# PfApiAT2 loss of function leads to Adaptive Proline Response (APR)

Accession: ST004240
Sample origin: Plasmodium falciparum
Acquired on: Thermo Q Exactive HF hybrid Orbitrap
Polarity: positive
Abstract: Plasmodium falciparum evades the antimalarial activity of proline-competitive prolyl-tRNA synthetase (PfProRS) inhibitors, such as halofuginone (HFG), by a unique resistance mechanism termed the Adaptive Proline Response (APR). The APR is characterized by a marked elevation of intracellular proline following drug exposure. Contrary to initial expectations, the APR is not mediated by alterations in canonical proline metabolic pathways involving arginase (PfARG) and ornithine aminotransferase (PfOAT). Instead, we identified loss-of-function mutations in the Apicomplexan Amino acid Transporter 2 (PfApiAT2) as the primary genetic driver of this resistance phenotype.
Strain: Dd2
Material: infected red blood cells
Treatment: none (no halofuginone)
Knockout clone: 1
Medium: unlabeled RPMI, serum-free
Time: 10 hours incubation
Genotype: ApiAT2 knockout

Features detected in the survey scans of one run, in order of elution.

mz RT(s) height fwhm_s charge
368.389 115 3.1e5 2 -
267.112 115 2.8e5 3 -
500.179 115 2.8e5 6 1
289.273 115 2.6e5 3 -
541.539 115 2.6e5 3 -
239.128 115 2.4e5 5 -
536.504 116 6.7e5 3 1
399.250 116 6.3e5 3 1
524.503 116 3.1e5 3 -
540.536 116 7.1e5 3 -
703.706 116 8.4e5 2 1
415.211 116 5.5e5 3 1
388.354 116 3.0e5 3 -
303.304 116 2.6e5 4 -
492.477 117 5.1e5 3 1
352.356 117 4.4e5 3 -
509.279 117 4.3e5 5 -
240.232 117 2.8e5 5 -
511.491 117 2.6e5 2 -
389.170 117 2.5e5 4 -
489.234 117 2.3e5 3 -
409.174 117 1.6e6 3 1
75.074 117 1.4e6 2 -
84.584 117 9.9e5 3 -
408.307 117 9.7e5 3 1
136.021 117 8.2e5 4 -
275.258 117 6.8e5 3 1
625.265 117 6.5e5 6 -
75.185 117 6.1e5 3 -
75.073 117 5.1e5 2 -
510.488 117 4.5e5 3 -
199.188 117 3.8e5 31 -
221.175 117 3.6e5 2 -
254.211 117 3.5e5 4 -
724.525 117 3.5e5 3 1
84.835 117 2.9e5 3 -
256.227 117 2.8e5 5 -
227.164 117 2.6e5 5 -
170.154 117 2.4e5 5 -
254.247 117 2.3e5 7 -
266.172 117 2.4e5 3 -
250.177 117 3.4e5 3 -
561.311 117 2.8e5 4 -
376.297 118 1.3e6 1 -
191.143 118 6.0e5 4 1
173.132 118 4.7e5 3 -
163.148 118 3.2e5 3 -
268.263 118 2.4e5 2 -
208.169 118 1.0e6 3 1
358.308 118 5.1e5 3 -
339.327 118 4.0e5 4 -
245.174 118 3.9e5 3 -
356.279 118 2.6e5 4 -
209.153 118 9.5e5 4 1
319.299 118 5.8e5 7 -
324.325 118 4.7e5 4 1
404.206 118 4.3e5 3 -
409.161 118 3.4e5 3 -
181.159 118 3.1e5 3 -
387.180 119 1.4e6 3 1
673.659 119 9.3e5 3 1
120.056 119 5.2e5 4 -
299.139 119 4.3e5 9 -
105.070 119 2.8e5 5 -
647.644 119 1.4e6 3 1
312.325 119 1.4e6 3 1
247.226 119 2.6e5 3 -
478.197 119 1.4e6 3 1
542.249 119 4.2e5 3 1
325.118 119 4.2e5 7 -
417.333 119 2.6e5 4 -
367.335 120 5.0e5 3 1
619.612 120 2.7e5 2 -
192.138 120 1.2e6 2 1
308.294 120 7.2e5 3 1
364.341 120 2.9e5 3 -
336.201 120 2.5e5 4 -
331.165 120 2.3e5 5 -
284.294 120 2.2e6 3 1
376.318 120 2.2e6 3 1
333.299 120 4.4e5 4 -
347.315 120 2.7e5 3 -
157.086 120 2.6e5 6 -
306.279 120 2.5e5 2 -
212.201 121 1.3e6 3 1
595.254 121 3.8e5 4 -
399.394 121 2.7e5 2 -
280.263 121 2.0e6 3 1
152.070 121 4.0e5 5 -
395.363 121 3.9e5 3 1
359.159 121 2.3e5 3 -
256.117 121 1.3e6 3 1
224.091 121 1.2e6 3 1
374.302 121 9.5e5 3 1
356.342 121 4.1e5 3 -
350.326 121 3.5e5 4 -
118.086 121 3.5e5 2 -
565.566 121 3.3e5 3 1
340.320 121 3.0e5 3 -
191.164 121 2.7e5 3 -
184.097 121 2.4e5 3 -
249.206 122 1.3e6 2 1
228.232 122 5.1e5 3 -
100.076 122 4.9e5 3 -
308.258 122 3.0e5 2 -
283.153 122 2.9e5 6 -
225.196 122 2.7e5 2 -
256.263 122 2.3e6 2 1
336.310 122 9.4e5 2 1
278.247 122 6.9e5 4 -
173.153 122 2.9e5 2 -
319.284 122 1.4e6 2 1
537.535 122 6.2e5 2 1
627.244 122 5.4e5 6 1
464.430 122 3.8e5 2 1
600.353 122 3.7e5 2 1
188.128 122 2.5e5 4 -
343.164 122 2.4e5 5 -
151.096 122 2.4e5 7 -
307.247 123 1.6e6 2 1
169.086 123 8.4e5 5 -
324.274 123 5.5e5 2 -
227.127 123 4.3e5 6 -
393.165 123 3.8e5 3 -
178.086 123 3.5e5 3 -
113.060 123 3.4e5 7 -
285.123 123 3.1e5 4 -
291.252 123 3.0e5 2 -
703.296 123 3.0e5 5 1
99.044 123 2.9e5 7 -
414.320 123 2.8e5 2 -
213.112 123 2.4e5 7 -
403.149 123 2.3e5 2 -
123.081 123 1.8e6 6 1
400.305 123 9.0e5 2 1
366.299 123 8.0e5 3 -
225.148 123 6.1e5 4 -
394.352 123 5.1e5 3 -
139.075 123 4.9e5 6 -
382.315 123 4.8e5 2 -
217.158 123 4.1e5 4 -
157.122 123 3.7e5 2 -
127.075 123 3.6e5 6 -
223.169 123 3.3e5 4 -
383.278 123 2.6e5 2 -
201.112 123 2.4e5 6 -
291.216 123 2.0e6 2 1
183.101 123 1.2e6 4 1
267.159 123 8.7e5 4 -
166.086 123 8.3e5 2 -
153.091 123 7.5e5 5 -
233.174 123 7.0e5 2 -
324.289 123 6.7e5 3 1
200.201 123 6.3e5 2 -
371.123 123 5.1e5 2 -
195.138 123 4.7e5 5 -
308.242 123 4.4e5 2 -
235.169 123 4.2e5 7 -
181.122 123 4.2e5 6 -
408.368 123 4.1e5 2 -
109.065 123 3.6e5 4 -
340.247 123 2.9e5 3 -
223.133 123 2.8e5 5 -
171.101 123 2.8e5 6 -
207.138 123 2.7e5 6 -
277.236 123 2.6e5 2 -
197.117 123 2.5e5 6 -
159.117 123 2.4e5 7 -
326.305 123 2.0e6 3 1
631.275 123 1.6e6 2 1
250.177 123 7.6e5 2 -
95.086 123 7.1e5 3 -
293.195 123 6.3e5 2 -
101.060 123 6.3e5 3 -
137.096 123 5.7e5 5 -
329.149 123 4.9e5 6 -
673.284 123 4.4e5 3 1
111.081 123 4.4e5 7 -
154.086 123 3.9e5 3 -
384.310 123 3.9e5 2 -
494.192 123 3.6e5 3 -
155.046 123 3.4e5 2 -
235.154 123 3.0e5 2 -
332.294 123 2.8e5 3 -
173.165 123 2.6e5 2 -
599.249 123 2.6e5 4 -
450.201 123 2.6e5 2 -
283.144 123 2.6e5 2 -
458.347 123 2.6e5 2 -
389.133 123 2.5e5 3 -
368.315 124 1.3e6 3 1
350.305 124 1.2e6 3 1
268.227 124 8.5e5 2 -
613.265 124 8.1e5 2 1
141.091 124 6.7e5 4 -
645.291 124 5.9e5 2 -
391.149 124 5.5e5 2 -
97.065 124 5.1e5 6 -
528.234 124 5.1e5 2 1
139.111 124 4.0e5 5 -
